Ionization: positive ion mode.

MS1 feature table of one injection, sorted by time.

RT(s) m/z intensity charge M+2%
431 229.139 4.2e3 - -
432 425.213 3.5e3 - -
432 548.294 8.5e3 1 -
432 273.917 3.5e3 - -
433 341.304 7.0e3 1 -
433 282.635 4.5e3 - -
433 303.231 1.6e4 1 -
433 341.177 7.6e3 1 -
433 564.261 4.9e3 - -
433 484.249 3.9e3 1 -
433 300.289 3.1e3 - -
433 751.393 1.6e4 1 16
433 253.649 5.3e3 2 -
433 450.331 4.7e3 1 -
433 550.282 4.2e3 - -
434 252.643 1.8e4 2 -
434 504.277 1.7e4 1 20
434 294.315 7.4e3 1 -
434 461.234 7.0e3 1 -
434 508.303 5.8e3 1 -
434 490.327 1.3e4 1 -
434 527.317 7.9e3 - -
434 522.249 6.7e3 1 57
434 445.268 4.0e3 - -
434 255.945 3.9e3 - -
434 253.652 5.5e3 - -
435 733.401 1.0e4 1 -
435 508.377 6.4e3 - -
435 388.392 5.6e3 1 -
435 229.142 4.3e3 - -
435 401.264 1.0e4 1 -
435 379.282 8.8e3 1 -
435 209.120 3.8e3 2 -
436 374.302 1.4e4 1 -
436 239.966 3.8e3 - -
436 282.277 3.9e3 - -
436 445.121 3.5e3 1 39
436 273.914 3.4e3 - -
436 165.988 7.7e3 - -
437 279.233 1.1e4 1 -
437 317.179 4.3e3 1 -
437 445.331 3.4e3 - -
438 482.416 8.7e3 1 -
438 255.942 3.5e3 - -
438 751.410 1.1e4 - -
439 371.766 3.6e3 - -
439 514.327 3.5e3 - -
440 301.075 5.0e3 - -
440 450.297 4.3e3 - -
440 319.191 3.6e3 1 -
440 263.237 1.4e4 1 -
440 439.236 1.4e4 1 -
440 337.274 1.4e4 - -
440 355.283 8.5e3 1 -
440 245.227 6.9e3 - -
440 319.196 3.7e3 1 -
440 377.265 1.8e4 1 -
440 245.224 6.8e3 - -
440 536.405 3.6e3 - -
441 340.392 4.8e3 - -
441 359.241 3.2e3 - -
442 344.260 7.1e3 1 -
442 326.305 5.2e3 - -
442 311.255 3.6e3 - -
442 229.142 4.5e3 - -
442 669.424 3.9e3 - -
442 273.917 3.3e3 - -
443 705.584 4.8e3 - -
444 371.265 8.1e3 - -
444 478.327 3.4e3 - -
444 229.139 4.8e3 - -
444 735.416 1.3e4 1 12
444 217.104 7.8e3 - -
444 751.394 3.1e3 - -
446 369.186 3.1e3 - -
447 280.095 3.6e3 - -
448 311.237 1.3e4 1 -
448 373.210 2.0e4 1 -
448 351.218 9.8e3 1 -
448 435.181 7.6e3 1 -
448 293.224 3.6e3 1 -
448 453.160 3.4e3 - -
448 247.167 3.2e3 - -
449 628.537 3.7e3 - -
449 229.143 4.7e3 - -
449 125.085 8.1e3 - -
450 679.414 3.7e3 1 -
450 371.766 3.3e3 2 -
450 560.412 3.1e3 1 68
450 229.139 4.9e3 - -
450 280.099 8.0e3 - -
450 338.342 7.7e3 - -
450 132.055 3.5e3 - -
450 255.941 3.5e3 - -
451 256.263 1.4e4 - -
451 343.286 7.7e3 - -
451 149.081 6.0e3 - -
451 354.285 4.4e3 - -
451 762.587 3.6e3 - -
452 378.297 5.8e3 1 -
452 746.593 3.5e3 - -
452 370.277 5.5e3 - -
452 133.063 4.6e3 - -
452 352.177 2.0e4 1 38
452 311.150 1.8e4 1 35
452 334.204 9.1e3 1 -
452 238.222 6.8e3 - -
452 318.226 6.2e3 1 -
452 293.177 5.8e3 - -
452 255.229 5.0e3 - -
452 310.308 3.5e3 - -
453 219.210 1.3e4 1 -
453 755.493 3.5e3 - -
453 368.198 1.6e4 2 -
453 742.775 1.2e4 - -
453 796.545 1.1e4 1 16
453 377.183 9.7e3 2 -
453 378.183 4.3e3 2 -
453 360.210 4.2e3 2 -
454 455.180 1.7e4 1 -
454 721.185 1.6e4 - -
454 714.737 1.6e4 - -
454 159.076 1.0e4 - -
454 753.359 7.5e3 1 -
454 473.414 7.5e3 - -
454 804.396 7.4e3 1 -
454 325.139 5.5e3 - -
454 529.256 4.8e3 1 -
455 740.482 6.7e3 - -
455 713.444 4.2e3 - -
455 627.532 1.0e4 1 -
455 717.683 1.0e4 - -
455 583.323 8.1e3 - -
455 354.335 5.5e3 1 -
455 565.312 4.5e3 1 -
455 757.372 3.9e3 1 -
455 739.399 3.5e3 - -
455 755.369 3.4e3 1 -
455 203.178 3.2e3 - -
455 221.154 2.0e4 1 -
455 118.065 1.6e4 - -
455 259.170 1.5e4 1 -
455 235.169 1.3e4 - -
455 687.387 1.2e4 1 40
455 411.180 1.2e4 1 -
455 623.314 1.1e4 1 -
455 804.548 1.1e4 1 -
455 766.568 1.1e4 1 90
455 605.549 9.9e3 1 -
455 727.562 9.3e3 - -
455 802.531 8.9e3 - -
455 510.451 8.2e3 1 -
455 341.303 8.0e3 1 -
455 207.136 6.4e3 - -
455 792.583 4.4e3 - -
455 675.433 4.2e3 - -
455 329.217 3.9e3 - -
455 429.154 3.6e3 1 43
455 128.061 3.4e3 - -
455 836.613 3.1e3 1 -
456 669.415 1.8e4 1 8
456 603.533 9.8e3 1 -
456 359.165 7.5e3 - -
456 813.682 6.5e3 1 29
456 365.158 5.8e3 - -
456 746.593 5.2e3 - -
456 417.199 4.9e3 - -
456 794.585 4.3e3 - -
456 850.551 4.0e3 1 -
456 245.227 3.6e3 - -
456 848.542 3.4e3 1 -
456 358.166 3.3e3 - -
456 625.515 3.2e3 - -
456 762.602 5.2e3 1 -
456 271.279 5.9e3 - -
457 744.578 7.1e3 - -
457 633.518 4.3e3 1 -
457 313.272 1.5e4 1 -
457 425.287 8.7e3 - -
457 762.588 4.5e3 - -
458 625.517 3.2e3 - -
458 713.448 3.5e3 - -
459 201.975 3.8e3 - -
459 247.167 3.3e3 - -
459 751.408 3.2e3 - -
459 369.209 9.3e3 - -
459 392.289 4.6e3 - -
459 445.336 4.2e3 - -
460 354.334 1.9e4 - -
460 387.181 1.3e4 1 30
460 336.325 1.1e4 1 -
460 280.098 4.0e3 - -
460 395.365 3.3e3 1 -
460 375.225 9.1e3 - -
460 445.331 3.9e3 - -
460 770.608 3.8e3 - -
461 343.285 7.8e3 2 -
461 319.194 2.1e4 1 -
461 804.548 1.4e4 1 -
461 281.247 1.3e4 - -
461 828.547 7.4e3 1 -
461 344.242 6.9e3 1 18
461 577.519 6.5e3 - -
461 360.221 6.2e3 - -
461 792.582 6.2e3 - -
461 335.162 5.9e3 1 -
461 830.563 4.4e3 1 -
461 362.244 4.1e3 - -
461 707.374 3.8e3 - -
461 742.532 3.7e3 - -
461 836.665 3.5e3 1 -
461 803.522 3.4e3 - -
462 325.212 1.4e4 1 -
462 766.567 1.3e4 1 -
462 802.532 1.2e4 - -
462 850.547 7.5e3 1 -
462 848.543 5.7e3 1 -
462 639.388 5.4e3 1 -
462 755.532 3.8e3 - -
462 793.548 3.5e3 - -
462 779.540 3.5e3 - -
462 218.151 3.4e3 - -
462 796.581 3.3e3 - -
462 641.374 3.2e3 - -
462 341.160 4.8e3 - -
462 755.538 4.0e3 - -
462 762.602 5.4e3 - -
462 546.487 5.0e3 1 -
462 393.201 4.7e3 - -
462 713.443 4.3e3 - -
462 229.139 4.9e3 - -
463 265.253 7.5e3 1 -
463 339.289 1.9e4 1 -
463 357.299 9.5e3 - -
463 583.328 3.9e3 1 -
464 308.294 1.2e4 1 -
464 746.593 5.5e3 - -
464 429.298 4.5e3 - -
464 445.338 4.2e3 - -
464 407.318 3.8e3 - -
464 415.230 4.2e3 - -
464 182.961 4.6e3 - -
465 284.910 3.8e3 - -
465 353.264 3.1e3 - -
465 399.256 3.2e3 - -
466 280.095 4.3e3 - -
466 371.260 3.2e3 - -
467 510.354 5.0e3 1 -
468 210.127 6.3e3 1 -
468 247.167 3.8e3 - -
468 69.994 3.3e3 - -
468 559.129 3.3e3 1 -
468 709.492 5.0e3 - -
468 280.098 4.5e3 - -
468 574.385 3.4e3 - -
468 552.401 7.6e3 - -
468 437.193 6.7e3 1 -
469 331.262 1.8e4 1 -
469 387.181 7.5e3 1 36
469 445.332 4.8e3 - -
469 369.209 3.5e3 - -
469 375.226 1.6e4 - -
469 383.277 4.6e3 - -
469 265.253 1.2e4 1 -
469 515.357 3.3e3 - -
470 357.299 1.8e4 - -
470 379.279 1.6e4 1 -
470 441.252 6.3e3 1 -
470 100.956 5.9e3 - -
470 540.444 3.4e3 1 -
470 379.283 1.6e4 1 -
470 536.370 1.2e4 - -
470 400.304 4.8e3 - -
470 558.351 4.4e3 - -
470 280.095 4.8e3 - -
470 236.070 3.9e3 - -
471 99.513 1.1e4 - -
471 220.023 3.8e3 - -
471 744.576 9.4e3 - -
471 165.989 9.1e3 - -
471 578.416 8.1e3 1 -
471 196.312 5.3e3 - -
471 351.225 7.9e3 1 -
471 345.208 5.2e3 1 -
471 828.551 3.8e3 - -
471 289.250 3.5e3 - -
471 772.591 3.5e3 - -
472 445.335 4.8e3 - -
472 772.609 3.4e3 - -
472 484.469 3.5e3 - -
472 371.098 8.6e3 1 26
472 355.067 6.9e3 1 -
473 665.464 9.5e3 - -
473 539.349 4.7e3 - -
473 167.986 4.0e3 - -
473 98.961 1.6e4 - -
473 334.308 5.5e3 1 -
473 280.098 4.5e3 - -
473 91.504 1.3e4 - -
473 143.959 9.4e3 - -
473 100.510 4.6e3 - -
474 218.151 3.4e3 - -
474 145.954 4.5e3 - -
474 622.445 3.1e3 - -
474 148.086 4.4e3 - -
475 184.985 1.8e4 1 -
475 140.995 1.4e4 - -
475 118.121 1.2e4 - -
475 337.104 4.7e3 - -
475 361.234 1.7e4 - -
475 565.363 3.1e3 - -
476 142.988 6.2e3 - -
477 428.334 1.0e4 1 -
477 217.104 8.6e3 - -
477 516.387 5.8e3 1 -
477 236.070 4.5e3 - -
477 472.362 9.7e3 1 -
477 384.309 4.0e3 - -
477 111.020 5.6e3 - -
478 186.981 7.1e3 - -
478 280.098 4.8e3 - -
478 604.436 3.6e3 1 -
478 230.138 3.1e3 - -
478 796.516 3.1e3 - -
478 560.413 4.6e3 - -
478 383.202 4.0e3 - -
479 516.345 8.1e3 - -
479 494.359 2.2e4 1 -
479 220.023 4.0e3 - -
480 393.213 7.5e3 - -
481 542.357 7.8e3 - -
481 236.073 4.9e3 - -
481 371.226 4.5e3 1 -
481 667.557 3.0e3 - -
481 788.614 2.0e4 1 -
481 520.375 2.0e4 1 -
481 744.583 1.2e4 1 -
481 762.602 6.4e3 1 -
481 496.376 5.4e3 - -
481 770.607 5.3e3 - -
481 764.526 5.3e3 - -
481 767.549 3.4e3 - -
481 718.572 3.2e3 - -
481 746.594 6.8e3 1 25
481 383.278 4.7e3 - -
481 321.314 3.3e3 - -
482 229.139 7.5e3 - -
482 785.584 7.2e3 - -
482 280.095 4.5e3 - -
482 772.610 4.2e3 1 -
482 406.534 3.5e3 - -
482 360.323 3.4e3 - -
482 422.301 7.9e3 1 13
482 184.073 8.7e3 - -
482 230.141 3.1e3 - -
483 167.991 3.1e3 - -
483 118.122 1.1e4 - -
483 280.098 4.8e3 - -
483 460.270 4.1e3 - -
484 560.408 6.0e3 - -
484 229.142 7.0e3 - -
485 540.534 1.9e4 1 7
485 236.070 5.0e3 - -
485 774.610 3.1e3 1 -
485 865.519 3.1e3 - -
485 218.151 3.3e3 - -
486 395.219 1.9e4 1 39
486 713.443 4.7e3 - -
486 437.188 4.0e3 1 -
486 796.515 3.8e3 - -
486 199.188 8.4e3 - -
487 709.497 3.4e3 - -
487 867.539 5.5e3 - -
488 798.539 4.3e3 - -
489 625.390 1.9e4 1 -
489 792.582 1.3e4 - -
489 265.253 1.2e4 1 -
489 339.182 1.0e4 1 34
489 790.556 9.4e3 - -
489 301.075 9.2e3 1 -
489 741.530 7.3e3 - -
489 820.509 6.9e3 1 -
489 793.561 4.8e3 - -
489 900.565 4.8e3 1 20
489 846.526 4.4e3 1 -
489 327.227 4.4e3 - -
489 362.237 4.2e3 - -
489 878.580 3.3e3 - -
489 802.533 2.0e4 1 -
489 413.265 1.8e4 - -
489 380.209 1.7e4 1 34
489 854.563 1.4e4 1 23
489 794.571 1.3e4 1 -
489 850.549 1.3e4 1 17
489 835.663 1.2e4 1 24
489 848.541 9.7e3 1 -
489 796.583 7.8e3 - -
489 816.582 7.8e3 1 -
489 666.475 7.4e3 1 -
489 764.540 6.6e3 - -
